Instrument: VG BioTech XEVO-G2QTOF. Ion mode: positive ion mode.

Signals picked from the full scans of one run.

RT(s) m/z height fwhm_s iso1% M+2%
20 139.967 3.3e2 1 - -
20 158.003 3.3e2 2 - -
22 159.969 4.4e2 1 - -
22 117.937 5.2e2 1 - -
22 145.956 3.5e2 2 - -
23 159.972 3.3e2 2 - -
23 159.968 4.3e2 5 - -
24 182.987 6.4e2 3 5 -
24 97.970 4.7e2 2 - -
27 184.987 3.5e2 3 - -
27 97.970 6.2e2 2 - -
28 142.962 3.5e2 1 - -
28 118.944 4.3e2 1 - -
28 145.931 4.1e2 1 - -
29 96.962 4.8e2 2 - -
29 158.005 3.8e2 1 - -
30 159.969 4.3e2 2 - -
30 139.964 3.8e2 4 - -
31 163.942 4.7e2 3 - -
31 142.962 3.7e2 2 - -
31 117.936 3.9e2 4 - -
33 182.987 6.9e2 4 - -
33 118.944 3.4e2 4 - -
34 159.969 4.1e2 3 - -
34 184.987 3.9e2 2 - -
34 118.941 4.0e2 1 - -
35 118.943 3.4e2 1 - -
36 135.946 7.2e2 2 - -
36 139.964 3.4e2 3 - -
36 182.988 5.3e2 2 - -
36 184.986 3.9e2 1 - -
37 142.962 3.9e2 3 - -
38 279.093 3.4e2 2 - -
38 182.984 5.4e2 1 - -
38 182.988 4.3e2 2 - -
38 163.940 4.2e2 1 - -
39 96.962 4.2e2 2 - -
39 117.935 5.8e2 0 - -
39 163.942 4.1e2 4 - -
40 135.947 6.9e2 5 8 -
40 159.970 3.7e2 2 - -
41 182.986 4.3e2 1 - -
41 97.968 3.3e2 1 - -
41 145.931 4.2e2 4 - -
41 147.170 6.3e2 2 - -
42 130.142 3.7e2 1 - -
42 94.048 3.3e2 1 - -
42 219.898 5.1e2 1 - -
42 112.113 6.7e2 3 - -
42 313.918 4.6e2 1 - -
42 230.892 5.3e2 1 - -
42 247.895 4.5e2 2 28 -
42 171.991 3.9e2 1 - -
42 203.973 4.6e2 1 - -
42 82.014 3.5e2 1 - -
42 124.979 3.4e2 1 - -
43 429.850 7.2e2 4 - -
43 445.871 3.5e2 1 - -
43 346.913 5.2e2 2 - -
43 332.892 4.2e2 2 - -
43 243.000 3.8e2 0 - -
43 115.989 6.6e2 2 - -
43 445.833 4.0e2 1 - -
43 445.887 3.8e2 1 - -
43 203.975 6.8e2 3 - -
43 242.002 6.2e2 2 - -
43 345.873 4.7e2 2 - -
43 560.857 4.2e2 1 - -
43 88.954 3.9e2 2 - -
43 718.772 3.7e2 1 44 -
43 673.827 3.5e2 1 - -
43 383.930 3.5e2 3 - -
43 70.014 7.8e2 1 - -
43 82.538 6.7e2 1 - -
43 113.011 4.6e2 1 - -
43 384.929 4.5e2 1 - -
43 462.844 4.4e2 1 - -
43 629.831 4.4e2 1 - -
43 117.999 4.0e2 2 - -
43 129.980 7.0e2 3 - -
43 226.990 5.6e2 2 - -
43 672.821 4.2e2 0 - -
43 581.828 3.8e2 0 - -
43 269.949 3.6e2 1 - -
44 202.935 7.8e2 2 - -
44 116.986 7.0e2 4 - -
44 670.842 6.7e2 3 - -
44 703.801 6.6e2 1 - -
44 382.928 6.5e2 2 - -
44 542.877 4.5e2 1 - -
44 541.883 3.3e2 1 - -
44 94.046 7.8e2 2 - -
44 82.016 7.4e2 1 - -
44 604.793 7.0e2 2 - -
44 268.950 4.9e2 4 - -
44 185.962 4.4e2 1 - -
44 87.995 3.7e2 3 - -
44 646.802 3.6e2 1 51 -
44 430.861 7.7e2 2 - -
44 416.881 7.5e2 2 - -
44 462.851 6.2e2 2 - -
44 687.817 5.4e2 3 - -
44 580.825 4.5e2 1 - -
44 816.778 4.2e2 1 - -
44 147.172 3.8e2 1 - -
44 630.828 3.7e2 1 - -
44 576.837 3.4e2 2 - -
44 300.905 6.0e2 4 - -
44 672.843 5.2e2 2 - -
44 348.869 4.4e2 1 - -
44 671.842 4.4e2 1 - -
44 415.865 3.7e2 1 - -
44 818.783 3.6e2 1 - -
44 702.801 7.9e2 1 - -
44 540.886 5.8e2 1 - -
44 687.827 5.4e2 2 - -
44 134.998 4.8e2 1 - -
44 544.848 4.5e2 2 - -
44 145.018 4.3e2 2 - -
44 657.861 3.9e2 1 - -
44 90.527 7.1e2 3 - -
44 73.532 5.7e2 1 - -
44 346.910 5.7e2 2 - -
44 704.798 5.0e2 2 - -
44 672.834 4.6e2 1 - -
44 654.870 4.3e2 1 - -
44 142.099 3.6e2 2 - -
44 446.872 6.5e2 1 - -
44 656.863 5.7e2 1 - -
44 718.777 5.0e2 2 - -
44 88.992 4.1e2 1 - -
44 285.928 3.7e2 3 - -
44 369.926 3.7e2 1 - -
44 244.945 3.5e2 1 - -
44 638.817 3.4e2 2 - -
44 204.971 3.3e2 1 - -
44 68.983 8.1e2 2 - -
44 284.927 7.4e2 3 - -
44 413.873 5.9e2 3 - -
44 134.000 5.4e2 3 - -
44 446.878 4.9e2 2 - -
44 445.881 4.9e2 2 - -
44 66.019 4.4e2 3 - -
44 559.845 3.7e2 1 - -
44 402.901 3.7e2 2 - -
45 427.907 8.0e2 2 - -
45 134.996 4.7e2 1 - -
45 222.909 4.0e2 2 - -
45 201.944 3.9e2 1 - -
45 140.961 3.8e2 1 - -
45 348.872 3.5e2 1 - -
45 415.886 5.6e2 1 - -
45 73.534 4.7e2 1 - -
45 149.953 3.7e2 2 - -
45 202.933 5.9e2 1 - -
45 589.806 4.0e2 1 - -
45 115.107 6.5e2 2 - -
45 540.881 6.1e2 1 - -
45 171.992 3.7e2 2 - -
45 129.041 5.1e2 1 - -
45 88.991 4.6e2 3 - -
45 61.009 4.1e2 1 - -
45 430.856 4.0e2 1 - -
45 220.983 3.8e2 1 - -
45 575.830 3.3e2 1 - -
45 445.877 3.3e2 1 - -
45 220.944 3.4e2 1 - -
45 219.899 3.9e2 2 - -
45 124.980 3.4e2 3 - -
46 230.893 4.7e2 2 - -
46 573.834 3.4e2 1 - -
46 398.901 3.8e2 1 - -
46 195.051 4.3e2 1 - -
46 147.114 6.7e2 1 - -
46 193.053 6.7e2 1 - -
46 382.843 5.4e2 1 - -
47 450.831 6.6e2 1 - -
47 238.901 3.3e2 1 - -
47 552.759 4.1e2 1 - -
47 340.842 3.9e2 1 - -
47 406.827 4.3e2 1 - -
47 164.075 4.3e2 2 - -
47 238.905 4.6e2 1 - -
47 404.830 8.2e2 1 - -
47 572.754 7.2e2 1 - -
47 588.732 6.4e2 2 - -
47 252.885 4.9e2 2 - -
47 422.807 4.3e2 1 - -
47 490.792 6.6e2 1 - -
47 658.714 3.8e2 1 - -
47 510.790 4.5e2 1 - -
47 756.655 4.0e2 1 - -
48 223.026 5.9e2 2 - -
48 610.728 5.5e2 1 - -
48 376.809 5.2e2 2 - -
48 672.696 4.8e2 2 - -
48 444.798 6.9e2 1 - -
48 656.718 4.4e2 2 - -
48 778.644 3.9e2 2 - -
48 612.718 3.6e2 1 - -
48 358.836 8.2e2 1 - -
48 546.729 7.6e2 2 - -
48 420.809 7.0e2 2 - -
48 462.771 5.5e2 1 - -
48 794.616 5.5e2 1 - -
48 102.057 4.1e2 1 - -
48 188.177 4.0e2 1 - -
48 710.657 6.8e2 1 - -
48 543.736 6.6e2 2 - -
48 426.824 5.1e2 2 - -
48 712.652 5.0e2 1 - -
48 628.690 4.8e2 1 - -
48 506.768 4.7e2 2 - -
48 796.616 4.5e2 1 - -
48 880.579 4.5e2 1 - -
48 594.748 4.1e2 1 - -
48 626.693 8.0e2 2 - -
48 546.734 6.5e2 1 - -
48 694.686 4.8e2 1 - -
48 510.784 4.7e2 1 - -
48 878.576 4.2e2 1 - -
48 626.702 6.5e2 1 - -
48 145.146 3.8e2 2 - -
49 291.852 8.3e2 2 - -
49 504.768 7.7e2 1 - -
49 236.909 4.7e2 2 - -
49 696.683 4.0e2 0 - -
49 878.590 3.6e2 1 - -
49 420.804 8.4e2 1 - -
49 315.952 5.2e2 2 - -
49 462.761 4.0e2 1 - -
49 487.800 5.6e2 1 - -
49 235.912 7.6e2 1 - -
49 571.761 5.7e2 1 - -
49 489.799 4.0e2 1 - -
49 303.903 3.8e2 1 - -
49 321.870 6.6e2 1 - -
49 349.893 6.3e2 1 - -
50 365.871 8.4e2 1 - -
50 110.072 5.3e2 2 - -
50 265.930 4.5e2 1 - -
50 159.993 6.0e2 1 - -
50 125.988 6.6e2 2 - -
50 153.951 4.3e2 1 - -
50 264.940 4.2e2 1 - -
50 128.020 5.2e2 1 - -
50 383.076 3.6e2 1 - -
51 286.142 4.8e2 2 - -
51 210.972 4.3e2 1 - -
51 304.152 8.4e2 3 - -
51 165.969 6.1e2 2 - -
51 151.039 8.0e2 3 - -
51 249.046 7.8e2 2 - -
51 130.527 6.0e2 2 - -
51 106.051 5.0e2 2 - -
51 383.083 4.0e2 1 - -
51 445.087 3.7e2 1 - -
51 151.540 3.7e2 1 - -
51 280.999 4.0e2 1 - -
52 185.032 3.5e2 1 - -
52 116.036 3.3e2 3 - -
52 141.960 7.0e2 4 - -
52 198.054 6.1e2 3 - -
52 281.072 5.2e2 2 - -
52 181.073 4.8e2 2 - -
52 286.138 3.6e2 1 - -
52 453.083 5.1e2 1 - -
52 201.548 3.4e2 1 - -
52 192.060 5.0e2 1 - -
52 373.032 5.8e2 0 - -
52 121.068 4.3e2 2 - -
53 131.053 5.3e2 2 - -
53 86.061 5.0e2 2 - -
53 554.175 3.4e2 2 - -
53 319.593 5.9e2 2 - -
53 84.046 5.3e2 3 - -
53 304.149 5.0e2 1 - -
53 265.020 5.0e2 1 - -
53 268.575 5.0e2 1 - -
53 192.053 4.1e2 1 35 -
53 231.077 3.6e2 1 - -
53 269.600 3.5e2 1 - -
53 342.062 5.3e2 1 - -
53 319.587 4.9e2 1 - -
53 161.058 3.8e2 2 - -
53 74.061 8.4e2 2 - -
53 184.074 7.9e2 2 - -
53 109.029 5.5e2 1 - -
53 253.571 3.7e2 2 - -
53 230.576 7.2e2 2 - -
53 134.046 5.9e2 3 - -
53 405.636 3.7e2 2 - -
53 239.066 4.9e2 1 - -
53 158.962 4.7e2 3 - -
53 159.079 3.3e2 1 - -
53 280.999 3.3e2 1 - -
53 169.047 6.4e2 2 - -
54 410.987 7.9e2 2 - -
54 265.024 6.4e2 1 - -
54 277.138 5.1e2 1 - -
54 309.057 3.4e2 1 - -
54 630.133 3.3e2 1 - -
54 779.227 5.0e2 1 - -
54 395.060 4.0e2 1 - -
54 149.028 3.7e2 1 - -
54 233.984 3.6e2 1 - -
54 166.054 8.2e2 1 - -
54 336.076 3.7e2 1 31 -
54 543.137 3.4e2 2 - -
54 85.030 3.6e2 1 - -
55 322.970 5.7e2 1 - -
55 543.130 7.4e2 1 - -
55 98.985 3.4e2 2 - -
55 158.962 3.7e2 1 - -
55 180.068 3.4e2 1 - -
56 93.055 3.7e2 1 - -
56 145.050 6.8e2 1 - -
56 85.029 4.4e2 1 - -
56 143.082 3.6e2 1 - -
56 203.152 4.6e2 2 - -
56 228.059 3.3e2 1 - -
56 180.070 4.9e2 1 - -
57 362.116 3.3e2 1 - -
57 191.104 5.8e2 2 - -
57 285.013 6.9e2 1 - -
57 332.077 4.0e2 1 - -
57 694.277 6.8e2 1 41 -
57 362.124 6.2e2 1 15 -
57 154.026 8.4e2 1 - -
57 296.067 6.1e2 2 - -
57 138.053 3.8e2 1 - -
58 144.062 5.9e2 1 - -
58 293.065 5.6e2 1 - -
58 346.197 3.6e2 1 - -
58 285.053 3.3e2 1 - -
58 514.174 6.4e2 1 - -
58 461.266 4.4e2 1 29 -
58 617.172 5.3e2 1 - -
58 293.060 4.1e2 1 - -
58 461.261 4.0e2 1 33 -
58 450.140 3.5e2 1 - -
58 482.029 4.5e2 0 - -
58 349.049 3.5e2 0 - -
58 723.204 5.0e2 1 - -
58 915.366 3.6e2 0 - -
58 144.066 5.3e2 3 - -
58 723.187 3.5e2 1 - -
58 99.042 5.4e2 1 - -
59 1142.424 4.9e2 1 59 -
59 396.041 4.0e2 1 - -
59 541.135 3.5e2 1 47 -
59 1484.534 3.3e2 1 75 -
59 359.104 3.7e2 0 - -
59 259.080 4.7e2 1 - -
59 459.146 4.5e2 2 - -
59 440.178 3.6e2 1 - -
59 473.163 3.6e2 1 - -
59 696.222 3.4e2 0 - -
59 175.110 3.3e2 1 - -
59 253.072 8.1e2 1 - -
59 116.046 7.3e2 3 - -
59 276.120 4.9e2 2 - -
59 800.310 4.0e2 1 - -
59 199.062 3.7e2 1 - -
59 527.160 3.3e2 2 - -
59 146.055 5.7e2 1 - -
60 459.154 5.0e2 1 - -
60 705.179 4.0e2 1 - -
60 361.134 5.4e2 2 - -
60 363.071 4.3e2 1 - -
60 558.095 3.7e2 1 - -
60 197.049 3.4e2 2 - -
60 115.040 7.3e2 3 - -
60 241.072 6.3e2 1 - -
60 344.083 5.9e2 2 - -
60 553.120 5.8e2 1 - -
60 558.083 4.2e2 1 - -
60 198.046 3.9e2 1 - -
60 649.222 3.6e2 2 - -
60 81.034 3.4e2 2 - -
60 696.231 3.4e2 1 - -
60 124.040 5.4e2 2 - -
60 229.073 3.8e2 1 - -
60 217.120 8.5e2 2 - -
60 544.135 6.0e2 2 - -
60 172.098 4.6e2 2 - -
60 173.023 4.1e2 2 - -
60 685.242 6.4e2 2 - -
60 244.095 4.4e2 2 - -
60 307.102 4.2e2 2 - -
60 545.138 3.6e2 1 - -
60 187.108 5.4e2 2 - -
60 259.084 4.9e2 1 - -
60 705.190 4.9e2 1 - -
60 118.033 5.9e2 2 - -
60 91.040 4.8e2 1 - -
60 388.182 3.4e2 2 - -
61 576.100 4.9e2 2 58 -
61 525.168 4.9e2 6 - -
61 696.727 4.0e2 1 - -
